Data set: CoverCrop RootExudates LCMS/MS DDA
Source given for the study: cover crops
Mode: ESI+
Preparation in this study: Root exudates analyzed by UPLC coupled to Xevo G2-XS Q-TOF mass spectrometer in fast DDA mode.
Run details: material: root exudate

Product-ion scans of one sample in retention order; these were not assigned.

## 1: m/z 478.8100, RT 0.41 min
80.953:6 106.951:6 112.896:10 114.892:23 116.892:8 122.925:100 124.930:4 139.912:22 139.922:5 190.915:24 206.880:5 206.888:6 206.898:8 258.814:7

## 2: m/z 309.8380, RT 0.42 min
123.939:5 123.946:13 127.071:4 139.914:100 139.921:43 140.915:9 206.129:5

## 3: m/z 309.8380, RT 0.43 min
123.939:24 139.911:59 139.919:100 143.957:8 203.007:6 293.126:11

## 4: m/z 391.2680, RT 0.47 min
142.100:3 142.106:3 174.149:25 174.159:5 175.150:3 182.135:28 183.135:4 192.159:69 193.165:7 200.145:100 201.148:5

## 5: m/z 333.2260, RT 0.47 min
98.060:11 98.096:19 123.059:13 134.120:16 142.104:88 142.115:12 155.040:13 156.135:18 174.148:62 182.136:98 192.161:100 200.143:97 201.153:18 259.092:16

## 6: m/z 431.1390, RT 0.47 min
85.034:8 99.055:9 107.049:100 108.058:13 124.072:16 124.080:28 145.063:48 146.044:67 163.071:21 163.078:15 205.095:9 251.099:15 252.085:15 269.115:24

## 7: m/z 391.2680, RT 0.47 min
98.105:4 116.109:3 142.100:8 148.012:4 174.149:28 175.150:4 182.137:29 192.159:72 193.162:8 200.146:100 201.150:8 216.145:4

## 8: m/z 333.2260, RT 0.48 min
116.110:12 129.075:12 134.116:12 134.123:32 142.104:31 156.137:12 174.145:27 182.138:32 192.155:18 192.166:31 195.087:11 200.146:100 216.140:14 265.160:13

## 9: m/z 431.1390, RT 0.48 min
107.050:100 124.079:22 145.060:23 145.070:7 146.047:56 163.069:24 188.068:8 193.082:6 201.957:6 205.095:12 251.091:9 251.104:17 252.088:6 269.116:31

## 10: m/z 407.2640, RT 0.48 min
98.095:4 112.117:5 116.106:6 142.105:5 156.138:9 174.148:100 175.152:7 200.146:6 208.157:12 216.141:7 226.142:12 244.144:5 244.157:29 245.164:9

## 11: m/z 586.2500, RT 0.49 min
127.052:3 226.140:5 244.155:72 245.153:9 261.155:3 262.162:7 404.161:4 406.216:14 497.177:6 550.259:4 568.260:100 569.244:7 569.261:19 569.289:5

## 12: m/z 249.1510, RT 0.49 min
98.101:100 114.077:20 114.092:22 116.071:13 116.106:43 120.086:27 121.099:16 128.044:14 134.072:23 152.072:33 156.140:97 174.148:84 174.158:24 175.157:13

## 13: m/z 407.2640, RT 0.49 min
85.029:4 134.124:4 174.151:18 178.127:3 194.128:5 226.146:21 227.149:7 244.155:100 245.159:18 262.165:5 286.146:3 389.206:8 390.211:6

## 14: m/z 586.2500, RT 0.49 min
97.033:9 144.071:10 145.046:10 221.082:10 226.150:9 244.154:100 244.166:24 245.158:10 247.152:7 466.232:9 568.252:91 568.276:36 569.264:33 586.258:16

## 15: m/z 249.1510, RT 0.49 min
98.098:100 98.107:19 101.061:17 116.111:18 138.126:23 149.024:23 152.074:23 156.136:22 156.146:35 174.145:38 174.155:53 192.106:21 203.124:20 204.103:21

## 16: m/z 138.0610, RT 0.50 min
77.041:16 79.054:19 81.053:7 91.052:13 93.068:9 93.072:22 94.066:100 95.047:8 95.073:28 96.081:13 108.087:44 120.083:8 122.061:8 123.071:21

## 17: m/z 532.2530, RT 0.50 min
142.084:3 142.094:4 224.164:100 225.170:10 262.168:4

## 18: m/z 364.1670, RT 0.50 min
132.066:11 196.133:6 202.149:4 214.143:100 215.138:3 215.149:5 232.156:8 346.176:4 346.193:11

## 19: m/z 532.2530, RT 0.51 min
142.089:4 224.163:100 224.173:25 225.161:3 225.171:10 244.156:11 262.166:13

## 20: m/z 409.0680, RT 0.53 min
100.120:13 175.015:18 189.047:13 190.015:14 202.151:13 217.029:100 218.034:14 227.146:20 245.157:39 246.161:15 262.168:32 273.016:14 275.071:11 333.063:11

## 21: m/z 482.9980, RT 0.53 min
201.018:15 222.117:13 224.774:9 247.027:17 253.008:16 290.955:67 290.967:100 290.981:18 308.953:9 343.077:10 367.016:14 449.080:13 464.566:9 471.911:9

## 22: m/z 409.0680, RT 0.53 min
101.023:12 125.079:5 145.044:4 175.016:6 204.112:5 217.031:100 235.043:6 235.127:7 244.164:10 245.160:6 275.065:4 275.077:12 287.040:7 315.044:6

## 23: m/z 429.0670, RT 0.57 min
160.976:4 177.029:3 219.023:16 237.020:13 237.036:100 238.044:3 249.071:4

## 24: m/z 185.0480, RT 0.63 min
68.024:5 84.960:5 84.964:8 86.042:9 96.962:5 97.050:11 98.965:8 99.026:5 99.976:6 110.050:8 114.092:5 120.953:9 137.018:14 139.073:100

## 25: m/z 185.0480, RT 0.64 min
53.045:20 68.029:14 84.956:15 84.961:18 98.961:11 98.967:26 110.053:11 126.126:9 139.073:100 139.083:31 140.077:11 140.084:8 158.061:7 169.077:8

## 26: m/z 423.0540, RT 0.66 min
110.972:7 110.977:4 115.008:4 154.966:24 187.028:26 213.003:16 213.014:12 231.017:100 231.027:23 232.019:4 244.152:21 270.978:4 329.020:4 406.208:16

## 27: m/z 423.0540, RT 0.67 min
136.037:5 154.959:7 154.972:5 187.029:19 187.048:6 188.029:5 213.007:39 231.018:100 232.019:4 244.157:16 262.160:4 270.974:7 329.013:8 406.215:5

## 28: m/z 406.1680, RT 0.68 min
96.051:12 127.046:11 153.036:13 171.044:19 171.054:32 197.038:12 215.042:62 226.145:11 228.168:15 244.155:100 245.163:12 262.166:23 280.117:19 388.197:22

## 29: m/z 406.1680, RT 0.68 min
96.046:7 145.081:7 153.041:7 171.047:9 171.059:5 178.118:12 178.128:15 215.038:43 226.144:23 244.154:100 269.048:10 273.092:7 289.117:10 388.200:20

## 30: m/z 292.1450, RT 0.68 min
82.963:6 83.083:10 83.088:29 83.095:4 91.058:8 100.111:100 100.120:26 100.932:10 101.119:16 112.961:4 115.956:6 130.984:22 141.936:6 147.021:4

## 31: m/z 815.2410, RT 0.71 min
339.869:1 363.075:1 398.086:1 482.106:2 496.085:2 537.104:2 554.128:1 558.126:1 635.187:1 801.036:1 815.247:100

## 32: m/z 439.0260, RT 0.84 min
128.972:24 141.001:25 143.947:13 174.969:12 184.987:72 203.000:100 215.049:19 215.062:15 246.994:20 247.998:12 259.148:11 265.003:14 327.129:15 385.831:13

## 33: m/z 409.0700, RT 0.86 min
98.105:8 101.026:7 101.032:6 145.046:9 175.019:10 216.048:8 217.030:100 218.033:11 235.038:12 244.154:9 245.022:8 283.102:7 295.128:8 304.084:7

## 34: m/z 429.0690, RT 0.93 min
100.110:9 100.118:8 140.103:7 144.038:6 175.040:15 194.041:9 219.025:36 237.024:29 237.035:100 237.047:22 238.053:8 348.880:6 352.280:7 393.069:14

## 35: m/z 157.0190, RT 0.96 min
65.035:4 83.016:6 83.051:4 83.058:10 93.040:6 95.076:3 96.086:4 99.013:13 102.941:3 110.039:4 110.977:3 111.045:100 128.985:3 129.038:4

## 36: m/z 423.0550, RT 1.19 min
110.980:5 128.993:5 154.963:5 154.974:7 187.018:6 187.029:16 188.035:7 213.012:39 231.019:100 232.026:5 244.157:6 329.023:5 330.027:4 347.037:10

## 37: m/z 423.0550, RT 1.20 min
83.087:3 110.981:7 154.966:16 154.974:6 187.030:8 213.004:18 213.015:10 231.019:100 232.020:7 262.168:4 270.983:8 289.063:4 329.027:5

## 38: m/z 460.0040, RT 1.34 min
100.122:9 155.043:4 166.068:4 180.997:7 187.030:5 215.053:83 223.972:18 237.970:7 267.960:9 267.976:12 268.052:6 268.069:4 268.976:100 284.914:4

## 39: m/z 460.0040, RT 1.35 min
180.990:10 215.053:92 223.976:7 223.988:12 224.986:6 225.964:10 237.044:16 250.972:7 267.961:7 267.975:11 268.974:100 294.953:6 337.968:5 425.020:13

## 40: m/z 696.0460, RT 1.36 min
215.054:5 237.034:7 347.108:5 356.959:5 357.030:7 429.954:7 438.026:8 486.996:12 503.989:100 504.075:11 504.967:12 504.991:62 505.015:28 506.014:6

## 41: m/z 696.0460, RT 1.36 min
215.048:4 259.029:8 262.937:5 285.009:8 429.954:5 445.045:6 483.025:5 487.097:8 495.045:4 503.992:100 505.002:62 505.021:21 593.998:5 650.868:7

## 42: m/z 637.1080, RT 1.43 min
252.997:7 324.085:7 329.093:4 369.025:7 395.165:6 421.046:8 427.053:17 427.062:6 439.056:10 445.065:100 446.063:23 475.024:5 591.967:5 592.958:6

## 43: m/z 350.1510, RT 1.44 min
118.060:13 123.079:41 123.085:34 141.092:100 141.100:18 142.100:9 154.126:8 156.085:18 158.114:24 158.120:14 159.126:10 186.054:8 233.130:10 263.983:17

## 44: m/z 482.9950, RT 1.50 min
160.975:7 206.017:13 206.995:7 237.034:30 237.048:7 290.954:100 290.970:22 291.957:34 308.962:20 362.975:6 378.974:9 406.960:21 464.990:16 465.015:62

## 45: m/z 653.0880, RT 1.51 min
107.969:6 193.140:9 253.010:6 431.077:7 461.033:100 461.066:8 462.107:8 463.035:13 467.046:7 561.902:6 562.926:11 564.724:6 566.915:6 578.069:8

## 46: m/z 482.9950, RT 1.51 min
237.033:17 237.042:14 241.081:8 264.963:13 272.966:8 290.953:100 291.954:26 320.141:11 337.957:12 402.105:14 406.982:13 424.066:12 465.001:17 465.015:36

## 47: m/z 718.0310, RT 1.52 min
237.044:9 262.179:7 274.992:5 345.076:4 403.951:3 466.019:6 503.072:4 503.991:8 525.982:100 526.967:26 526.993:32 601.959:4 616.981:9 699.062:6

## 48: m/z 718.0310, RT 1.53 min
400.466:7 451.104:10 471.946:7 503.988:12 504.016:11 505.008:11 525.971:100 525.995:22 526.980:43 527.002:71 549.107:10 700.322:13 701.067:10 718.036:27

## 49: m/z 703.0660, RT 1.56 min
141.962:3 215.057:4 468.697:3 471.035:10 489.025:16 490.021:8 510.978:3 511.005:19 511.021:13 512.024:4 685.039:4 685.067:10 686.068:3 703.073:100

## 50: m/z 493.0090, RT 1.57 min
99.077:12 300.969:100 302.088:7 302.966:8 302.976:12 319.937:7 320.941:7 326.966:9 330.966:10 342.999:9 373.967:9 390.971:24 447.039:14 475.013:10

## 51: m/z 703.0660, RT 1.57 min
360.957:6 445.069:6 465.147:5 471.013:6 489.031:59 492.026:9 495.023:6 506.050:8 511.015:85 512.012:6 585.838:5 627.038:7 685.075:14 703.072:100

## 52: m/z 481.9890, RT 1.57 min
215.048:5 237.036:23 289.961:5 289.992:5 290.956:100 307.960:22 355.770:6 377.158:4 406.965:8 465.007:19

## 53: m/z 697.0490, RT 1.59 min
259.018:9 327.933:8 397.023:6 433.063:6 465.233:8 482.017:9 486.986:10 495.056:5 503.990:10 505.002:100 505.025:21 505.946:8 506.015:16 697.054:40

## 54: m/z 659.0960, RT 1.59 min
449.023:4 449.043:11 467.044:100 468.052:10

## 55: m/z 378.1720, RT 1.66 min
118.086:30 118.096:17 192.089:8 201.047:24 206.105:7 209.025:7 272.990:14 279.086:27 279.096:100 280.101:24 289.091:12 314.975:11 315.006:10 332.068:8

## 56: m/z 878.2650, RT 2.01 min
389.122:6 482.162:6 532.499:6 591.445:6 631.689:9 650.457:5 672.943:5 702.582:5 703.605:5 729.286:5 788.737:7 860.188:7 861.517:9 878.254:100

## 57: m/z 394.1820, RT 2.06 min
97.033:27 115.042:10 132.063:12 144.064:11 157.057:12 196.132:15 214.144:100 216.081:12 226.140:11 226.155:9 232.153:36 244.155:61 266.988:8 376.198:24

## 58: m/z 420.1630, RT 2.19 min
58.068:8 85.036:5 97.030:6 158.038:5 188.079:6 221.124:7 222.129:100 222.137:31 244.150:9 258.135:6 287.089:7 330.148:5 385.205:8 402.185:5

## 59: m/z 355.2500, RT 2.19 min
74.061:17 83.085:4 127.073:5 134.987:4 144.952:4 151.042:5 156.139:100 156.152:14 157.140:11 157.150:6 158.126:5 164.872:7 175.119:4 183.985:8

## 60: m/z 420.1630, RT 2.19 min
136.045:10 152.075:12 173.069:10 178.129:39 202.000:30 209.066:10 221.138:54 222.129:100 222.147:24 241.132:11 244.146:17 244.159:19 247.048:8 258.139:17

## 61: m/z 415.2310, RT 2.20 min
97.029:12 110.059:18 116.031:15 116.041:24 134.037:22 134.042:49 134.050:57 154.049:23 157.106:13 216.126:100 217.126:24 217.995:14 249.171:21 263.171:11

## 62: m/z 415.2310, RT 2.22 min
74.024:8 88.045:10 116.032:13 116.037:8 134.044:56 135.048:6 198.156:5 216.122:100 216.132:34 217.125:12 224.037:4 289.113:4 301.173:6 325.183:6

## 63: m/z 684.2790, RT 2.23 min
118.084:14 246.045:7 246.194:17 285.091:7 406.150:7 409.176:14 410.165:14 410.188:7 469.114:15 469.178:39 469.195:100 470.115:10 470.189:14 595.161:10

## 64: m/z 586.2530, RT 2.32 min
244.155:75 244.168:14 245.162:7 262.166:6 262.182:4 568.262:100 569.265:21

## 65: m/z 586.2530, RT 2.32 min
226.143:5 227.148:3 244.155:90 245.157:8 245.167:4 262.164:4 406.210:5 568.262:100 569.265:27 586.257:9

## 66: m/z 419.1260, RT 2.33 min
96.040:23 145.020:16 149.093:17 213.968:18 221.134:49 222.125:68 244.157:68 244.173:31 259.998:19 273.088:28 273.099:100 292.890:22 323.058:22 402.168:22

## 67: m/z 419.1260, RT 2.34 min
183.032:26 189.052:26 189.140:31 221.130:50 222.127:42 222.137:100 239.073:48 258.172:38 273.111:34 300.029:27 303.112:47 347.045:43 402.182:97 402.209:32

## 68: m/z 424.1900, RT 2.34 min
112.113:89 152.057:11 194.008:14 222.139:12 226.139:10 226.154:9 244.157:100 245.168:10 262.170:22 266.047:8 278.081:13 308.109:17 332.093:9 406.207:9

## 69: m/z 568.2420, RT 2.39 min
162.085:20 178.125:100 208.132:16 244.149:33 244.158:44 244.181:36 262.161:48 262.173:46 388.192:23 407.210:25 550.237:20 550.253:49 551.261:23 552.278:22

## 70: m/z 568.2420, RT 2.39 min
178.127:32 226.150:31 244.151:70 244.160:34 245.161:9 262.165:52 262.176:17 290.107:8 388.207:8 394.826:9 515.250:10 526.101:16 550.254:100 551.284:11

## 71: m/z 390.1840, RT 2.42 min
97.030:10 113.065:4 144.065:4 144.073:4 145.023:4 156.987:4 215.018:3 226.147:24 244.156:100 245.161:12

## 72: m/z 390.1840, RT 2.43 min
85.025:7 87.046:4 122.066:4 129.058:4 144.069:9 147.118:6 181.090:4 208.066:3 226.146:16 244.155:100 245.156:18 250.125:5 268.047:4 390.189:5

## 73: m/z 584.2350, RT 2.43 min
244.154:51 256.090:13 392.932:7 406.207:100 408.104:7 422.209:11 424.207:9 437.130:8 438.166:7 489.190:10 566.249:62 566.278:15 567.249:21 584.231:12

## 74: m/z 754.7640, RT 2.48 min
178.124:10 226.143:13 244.169:16 293.108:11 306.169:12 437.135:16 488.130:10 532.127:10 618.110:14 745.732:11 745.772:60 745.795:24 746.254:19 754.761:100

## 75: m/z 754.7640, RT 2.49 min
235.051:11 296.960:15 380.006:9 380.026:11 421.177:8 553.087:9 574.046:9 575.587:8 630.045:8 688.702:14 710.213:8 745.760:35 746.271:13 754.762:100

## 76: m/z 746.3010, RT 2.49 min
227.149:7 244.155:11 261.140:7 349.066:6 482.374:8 564.035:8 568.268:11 586.273:21 587.261:6 707.613:13 728.297:100 728.329:20 729.299:30 730.319:19

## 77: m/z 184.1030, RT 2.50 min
70.033:27 79.059:22 81.074:20 84.956:13 84.963:41 88.041:15 91.058:9 98.962:12 105.071:10 110.094:12 116.051:7 124.111:100 124.122:24 145.088:13

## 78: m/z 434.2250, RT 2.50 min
146.029:6 154.082:8 154.089:32 172.099:100 173.102:6 184.115:9 228.105:9 229.120:6 246.134:7 263.149:12 263.163:39 349.163:5 380.209:9 416.214:9

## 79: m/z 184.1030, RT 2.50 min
79.055:19 79.062:8 81.068:10 84.962:37 84.967:17 88.038:9 94.077:12 99.972:10 108.093:14 121.037:9 124.076:9 124.112:100 124.119:50 142.899:9

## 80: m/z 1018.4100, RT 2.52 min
244.176:11 410.947:6 574.181:10 584.755:8 628.601:6 681.586:7 764.257:12 774.225:6 781.190:5 836.265:6 839.162:6 945.291:10 968.771:9 1018.403:100

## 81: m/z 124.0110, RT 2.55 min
53.037:5 66.038:4 78.034:88 79.033:4 79.042:17 80.051:100 91.060:4 96.044:6 106.027:4 106.033:3 107.075:5

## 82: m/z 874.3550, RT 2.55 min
244.154:8 297.868:6 390.467:5 404.182:7 482.020:7 570.052:7 583.231:10 680.124:6 683.254:6 709.597:6 768.305:6 776.126:15 856.342:12 874.362:100

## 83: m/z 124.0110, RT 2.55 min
78.034:100 79.038:6 80.047:55 80.053:36 81.057:9 96.042:9 96.048:5 122.023:4

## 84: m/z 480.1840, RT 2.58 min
99.015:12 152.979:8 173.052:6 218.048:6 226.145:15 236.125:9 244.156:100 245.157:10 262.165:20 344.120:6 374.091:7 402.190:21 462.206:7 462.226:9

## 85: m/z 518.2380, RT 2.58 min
106.030:5 124.052:15 142.089:9 190.094:5 224.162:52 224.174:100 225.170:34 251.054:5 271.168:11 289.079:5 314.082:6 377.111:11 438.255:5 457.984:5

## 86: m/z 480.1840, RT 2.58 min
112.114:9 118.053:10 163.024:8 178.124:9 226.140:16 244.135:8 244.156:100 275.071:8 295.084:12 342.090:10 377.195:7 418.148:19 462.192:8 462.208:25

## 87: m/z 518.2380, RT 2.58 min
86.097:6 97.995:7 142.094:11 201.997:6 224.163:100 224.176:30 225.173:18 225.184:11 254.024:15 264.108:8 299.029:6 356.171:9 432.013:8 501.243:7

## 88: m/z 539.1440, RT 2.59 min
215.010:9 231.019:24 231.027:8 233.916:7 289.060:100 314.099:10 342.048:12 365.117:10 445.118:7 460.180:7 464.043:8 468.055:7 475.178:7 520.248:14

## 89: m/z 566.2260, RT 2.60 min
112.117:16 205.985:5 219.035:12 244.148:16 273.095:7 286.093:8 286.146:5 295.070:18 295.083:57 380.085:7 509.214:6 548.233:100 549.221:10 549.242:8

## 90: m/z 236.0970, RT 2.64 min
91.051:8 91.059:22 95.053:8 106.065:11 118.035:17 129.026:8 134.097:10 136.040:100 145.077:8 150.090:11 154.087:9 161.028:8 176.102:8 190.121:8

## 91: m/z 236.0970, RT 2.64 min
91.057:16 108.045:14 136.035:34 136.041:100 136.070:11 137.050:10 137.092:9 154.045:12 154.058:9 154.081:8 155.020:9 160.077:8 196.141:13 218.161:8
